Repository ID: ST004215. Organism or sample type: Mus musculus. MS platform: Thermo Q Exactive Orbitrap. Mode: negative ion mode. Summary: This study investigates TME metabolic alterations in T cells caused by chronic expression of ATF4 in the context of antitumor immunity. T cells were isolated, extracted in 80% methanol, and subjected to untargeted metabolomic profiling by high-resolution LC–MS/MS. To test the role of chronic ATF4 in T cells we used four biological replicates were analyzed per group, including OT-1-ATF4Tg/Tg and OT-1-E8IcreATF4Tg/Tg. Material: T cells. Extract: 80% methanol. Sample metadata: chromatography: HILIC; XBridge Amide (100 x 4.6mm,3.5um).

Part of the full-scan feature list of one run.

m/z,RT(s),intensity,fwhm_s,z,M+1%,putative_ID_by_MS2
96.9696,1160,1.2e6,7,-,-,
60.0171,1164,1.6e6,10,-,-,
87.0090,1167,8.8e5,9,-,-,
117.0193,1167,4.8e5,101,-,-,C4H5O4-
119.0349,1169,7.2e6,60,-,-,
121.0295,1169,1.5e6,14,-,-,
75.0089,1169,8.4e5,19,-,-,
89.0246,1171,4.9e7,7,1,4,
96.9696,1171,1.2e6,21,-,-,
92.0346,1171,6.9e5,35,-,-,
87.0090,1172,9.1e5,7,-,-,
60.0172,1179,1.4e6,7,-,-,
87.0090,1181,8.5e5,9,-,-,
103.0400,1181,7.6e5,190,-,-,C4H7O3-
60.0170,1183,1.6e6,28,-,-,
89.0246,1184,5.0e7,19,1,3,
121.0295,1184,1.6e6,16,-,-,
122.0247,1184,1.6e6,16,-,-,C6H4NO2-
75.0089,1184,8.3e5,19,-,-,
96.9696,1186,1.2e6,7,-,-,
61.0179,1186,7.5e5,17,-,-,
117.0557,1186,5.0e5,302,-,-,
90.0279,1190,1.6e6,10,-,-,
92.0346,1190,6.3e5,102,-,-,
124.0404,1190,4.9e5,511,-,-,
121.0295,1191,1.6e6,9,-,-,
87.0090,1191,8.8e5,12,-,-,
115.0400,1191,8.8e5,304,-,-,C5H7O3-
89.0246,1197,4.9e7,21,-,-,
122.0247,1198,1.5e6,123,-,-,C6H4NO2-
61.0179,1200,7.5e5,7,-,-,
121.0295,1202,1.6e6,24,-,-,
60.0170,1209,1.5e6,58,-,-,
191.0197,1212,7.9e6,7,1,6,Citric acid; C6H8O7 [M-H]-
96.9695,1219,2.5e6,10,-,-,
89.0246,1221,4.2e7,12,1,0,
87.0090,1221,7.5e5,14,-,-,
201.0255,1221,7.0e5,28,1,10,
121.0295,1231,1.5e6,14,-,-,
75.0089,1231,6.5e5,16,-,-,
